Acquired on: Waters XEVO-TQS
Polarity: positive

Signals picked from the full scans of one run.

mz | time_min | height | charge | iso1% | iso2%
761.067 | 0.14 | 1.3e7 | - | - | -
833.714 | 0.16 | 1.3e7 | - | - | -
488.069 | 0.18 | 1.3e7 | - | - | -
371.052 | 0.22 | 1.3e7 | - | - | -
388.720 | 0.29 | 1.3e7 | - | - | -
268.562 | 0.31 | 1.3e7 | - | - | -
488.389 | 0.31 | 1.2e7 | - | - | -
326.561 | 0.33 | 1.4e7 | - | - | -
541.902 | 0.33 | 1.3e7 | - | - | -
326.626 | 0.34 | 1.3e7 | - | - | -
570.771 | 0.38 | 1.2e7 | - | - | -
833.842 | 0.40 | 1.4e7 | - | - | -
833.714 | 0.42 | 1.4e7 | - | - | -
833.586 | 0.42 | 1.4e7 | - | - | -
761.131 | 0.42 | 1.3e7 | - | - | -
460.672 | 0.47 | 1.5e7 | - | - | -
415.286 | 0.47 | 1.2e7 | - | - | -
348.775 | 0.51 | 1.3e7 | - | - | -
761.067 | 0.51 | 1.2e7 | - | - | -
401.907 | 0.53 | 1.3e7 | - | - | -
488.389 | 0.56 | 1.3e7 | - | - | -
541.902 | 0.60 | 1.6e7 | - | - | -
488.453 | 0.60 | 1.2e7 | - | - | -
402.548 | 0.62 | 1.6e7 | - | - | -
402.483 | 0.62 | 1.4e7 | - | - | -
268.562 | 0.62 | 1.2e7 | - | - | -
415.158 | 0.64 | 2.5e7 | - | - | -
415.030 | 0.64 | 2.4e7 | - | - | -
414.966 | 0.64 | 2.4e7 | - | - | -
415.094 | 0.64 | 2.3e7 | - | - | -
415.222 | 0.64 | 2.3e7 | - | - | -
414.902 | 0.64 | 2.2e7 | - | - | -
415.350 | 0.64 | 1.9e7 | - | - | -
415.414 | 0.64 | 1.6e7 | - | - | -
485.700 | 0.64 | 1.6e7 | - | - | -
542.670 | 0.64 | 1.5e7 | - | - | -
139.625 | 0.64 | 1.5e7 | - | - | -
503.111 | 0.65 | 1.2e7 | - | - | -
832.626 | 0.69 | 1.6e7 | - | - | -
833.586 | 0.69 | 1.6e7 | - | - | -
833.970 | 0.69 | 1.6e7 | - | - | -
833.266 | 0.69 | 1.5e7 | - | - | -
833.202 | 0.69 | 1.5e7 | - | - | -
832.690 | 0.71 | 1.9e7 | - | - | -
832.882 | 0.71 | 1.9e7 | - | - | -
831.474 | 0.71 | 1.6e7 | - | - | -
833.394 | 0.71 | 1.5e7 | - | - | -
833.330 | 0.71 | 1.5e7 | - | - | -
833.650 | 0.71 | 1.4e7 | - | - | -
833.714 | 0.71 | 1.4e7 | - | - | -
834.034 | 0.71 | 1.3e7 | - | - | -
833.010 | 0.73 | 1.8e7 | - | - | -
833.138 | 0.73 | 1.5e7 | - | - | -
833.842 | 0.73 | 1.4e7 | - | - | -
833.522 | 0.73 | 1.4e7 | - | - | -
833.778 | 0.73 | 1.3e7 | - | - | -
612.441 | 0.73 | 1.3e7 | - | - | -
371.244 | 0.75 | 2.1e7 | - | - | -
371.180 | 0.75 | 2.0e7 | - | - | -
414.838 | 0.75 | 1.7e7 | - | - | -
761.195 | 0.75 | 1.4e7 | - | - | -
371.116 | 0.76 | 2.1e7 | - | - | -
370.796 | 0.76 | 1.9e7 | - | - | -
612.761 | 0.76 | 1.7e7 | - | - | -
612.697 | 0.76 | 1.6e7 | - | - | -
262.800 | 0.80 | 1.2e7 | - | - | -
262.992 | 0.80 | 1.2e7 | - | - | -
181.303 | 0.82 | 2.7e7 | - | - | -
180.599 | 0.82 | 2.2e7 | - | - | -
268.754 | 0.82 | 1.9e7 | - | - | -
162.097 | 0.82 | 1.8e7 | - | - | -
162.161 | 0.82 | 1.8e7 | - | - | -
269.074 | 0.82 | 1.8e7 | - | - | -
268.562 | 0.82 | 1.7e7 | - | - | -
161.713 | 0.82 | 1.5e7 | - | - | -
181.367 | 0.82 | 1.4e7 | - | - | -
161.649 | 0.82 | 1.4e7 | - | - | -
263.056 | 0.82 | 1.2e7 | - | - | -
161.584 | 0.82 | 1.1e7 | - | - | -
178.550 | 0.84 | 2.8e7 | - | - | -
180.663 | 0.84 | 2.5e7 | - | - | -
253.005 | 0.84 | 2.3e7 | - | - | -
252.749 | 0.84 | 2.3e7 | - | - | -
252.621 | 0.84 | 2.2e7 | - | - | -
250.637 | 0.84 | 2.1e7 | - | - | -
250.765 | 0.84 | 2.0e7 | - | - | -
253.069 | 0.84 | 1.9e7 | - | - | -
179.382 | 0.84 | 1.9e7 | - | - | -
269.010 | 0.84 | 1.9e7 | - | - | -
268.370 | 0.84 | 1.9e7 | - | - | -
161.969 | 0.84 | 1.8e7 | - | - | -
271.763 | 0.84 | 1.8e7 | - | - | -
161.905 | 0.84 | 1.7e7 | - | - | -
162.225 | 0.84 | 1.7e7 | - | - | -
268.498 | 0.84 | 1.6e7 | - | - | -
271.827 | 0.84 | 1.6e7 | - | - | -
268.626 | 0.84 | 1.5e7 | - | - | -
253.197 | 0.84 | 1.5e7 | - | - | -
271.635 | 0.84 | 1.5e7 | - | - | -
268.434 | 0.84 | 1.4e7 | - | - | -
271.571 | 0.84 | 1.4e7 | - | - | -
162.289 | 0.84 | 1.4e7 | - | - | -
271.507 | 0.84 | 1.3e7 | - | - | -
253.261 | 0.84 | 1.0e7 | - | - | -
252.877 | 0.85 | 2.7e7 | - | - | -
356.329 | 0.85 | 2.5e7 | - | - | -
250.829 | 0.85 | 2.5e7 | - | - | -
252.941 | 0.85 | 2.5e7 | - | - | -
250.957 | 0.85 | 2.4e7 | - | - | -
251.021 | 0.85 | 2.4e7 | - | - | -
250.893 | 0.85 | 2.4e7 | - | - | -
359.210 | 0.85 | 2.3e7 | - | - | -
251.085 | 0.85 | 2.2e7 | - | - | -
269.138 | 0.85 | 2.2e7 | - | - | -
252.813 | 0.85 | 2.1e7 | - | - | -
250.573 | 0.85 | 2.0e7 | - | - | -
252.685 | 0.85 | 2.0e7 | - | - | -
253.133 | 0.85 | 2.0e7 | - | - | -
250.509 | 0.85 | 2.0e7 | - | - | -
252.557 | 0.85 | 1.9e7 | - | - | -
268.818 | 0.85 | 1.9e7 | - | - | -
357.225 | 0.85 | 1.9e7 | - | - | -
271.891 | 0.85 | 1.8e7 | - | - | -
268.882 | 0.85 | 1.8e7 | - | - | -
250.445 | 0.85 | 1.7e7 | - | - | -
252.493 | 0.85 | 1.6e7 | - | - | -
268.690 | 0.85 | 1.6e7 | - | - | -
161.777 | 0.85 | 1.6e7 | - | - | -
445.757 | 0.85 | 1.6e7 | - | - | -
267.346 | 0.85 | 1.5e7 | - | - | -
269.202 | 0.85 | 1.5e7 | - | - | -
449.277 | 0.85 | 1.4e7 | - | - | -
252.429 | 0.85 | 1.4e7 | - | - | -
272.211 | 0.85 | 1.1e7 | - | - | -
449.213 | 0.85 | 1.1e7 | - | - | -
356.393 | 0.87 | 2.8e7 | - | - | -
447.549 | 0.87 | 2.5e7 | - | - | -
447.741 | 0.87 | 2.5e7 | - | - | -
250.701 | 0.87 | 2.3e7 | - | - | -
447.421 | 0.87 | 2.1e7 | - | - | -
251.149 | 0.87 | 2.0e7 | - | - | -
447.933 | 0.87 | 2.0e7 | - | - | -
358.249 | 0.87 | 1.8e7 | - | - | -
356.265 | 0.87 | 1.7e7 | - | - | -
268.946 | 0.87 | 1.7e7 | - | - | -
271.955 | 0.87 | 1.7e7 | - | - | -
449.597 | 0.87 | 1.6e7 | - | - | -
449.853 | 0.87 | 1.6e7 | - | - | -
449.533 | 0.87 | 1.5e7 | - | - | -
271.699 | 0.87 | 1.5e7 | - | - | -
272.147 | 0.87 | 1.3e7 | - | - | -
341.861 | 0.87 | 1.3e7 | - | - | -
357.289 | 0.87 | 1.2e7 | - | - | -
269.266 | 0.87 | 1.1e7 | - | - | -
341.541 | 0.87 | 1.0e7 | - | - | -
448.125 | 0.87 | 9.8e6 | - | - | -
447.677 | 0.89 | 2.7e7 | - | - | -
447.485 | 0.89 | 2.6e7 | - | - | -
447.613 | 0.89 | 2.5e7 | - | - | -
447.869 | 0.89 | 2.5e7 | - | - | -
357.161 | 0.89 | 2.4e7 | - | - | -
447.357 | 0.89 | 2.0e7 | - | - | -
447.293 | 0.89 | 1.9e7 | - | - | -
449.405 | 0.89 | 1.8e7 | - | - | -
800.367 | 0.89 | 1.8e7 | - | - | -
445.885 | 0.89 | 1.7e7 | - | - | -
272.083 | 0.89 | 1.7e7 | - | - | -
251.213 | 0.89 | 1.6e7 | - | - | -
449.661 | 0.89 | 1.6e7 | - | - | -
445.693 | 0.89 | 1.6e7 | - | - | -
447.229 | 0.89 | 1.5e7 | - | - | -
445.501 | 0.89 | 1.5e7 | - | - | -
449.341 | 0.89 | 1.4e7 | - | - | -
536.781 | 0.89 | 1.4e7 | - | - | -
538.702 | 0.89 | 1.3e7 | - | - | -
445.437 | 0.89 | 1.3e7 | - | - | -
445.372 | 0.89 | 1.2e7 | - | - | -
341.797 | 0.89 | 1.2e7 | - | - | -
341.669 | 0.89 | 1.2e7 | - | - | -
538.318 | 0.89 | 1.2e7 | - | - | -
341.605 | 0.89 | 1.1e7 | - | - | -
447.805 | 0.91 | 2.6e7 | - | - | -
799.343 | 0.91 | 2.0e7 | - | - | -
447.997 | 0.91 | 1.9e7 | - | - | -
798.511 | 0.91 | 1.9e7 | - | - | -
798.447 | 0.91 | 1.8e7 | - | - | -
449.469 | 0.91 | 1.7e7 | - | - | -
449.789 | 0.91 | 1.7e7 | - | - | -
536.653 | 0.91 | 1.7e7 | - | - | -
449.725 | 0.91 | 1.6e7 | - | - | -
447.165 | 0.91 | 1.6e7 | - | - | -
800.495 | 0.91 | 1.6e7 | - | - | -
445.821 | 0.91 | 1.6e7 | - | - | -
448.061 | 0.91 | 1.5e7 | - | - | -
801.263 | 0.91 | 1.5e7 | - | - | -
445.949 | 0.91 | 1.4e7 | - | - | -
359.274 | 0.91 | 1.4e7 | - | - | -
445.629 | 0.91 | 1.4e7 | - | - | -
449.981 | 0.91 | 1.3e7 | - | - | -
538.382 | 0.91 | 1.2e7 | - | - | -
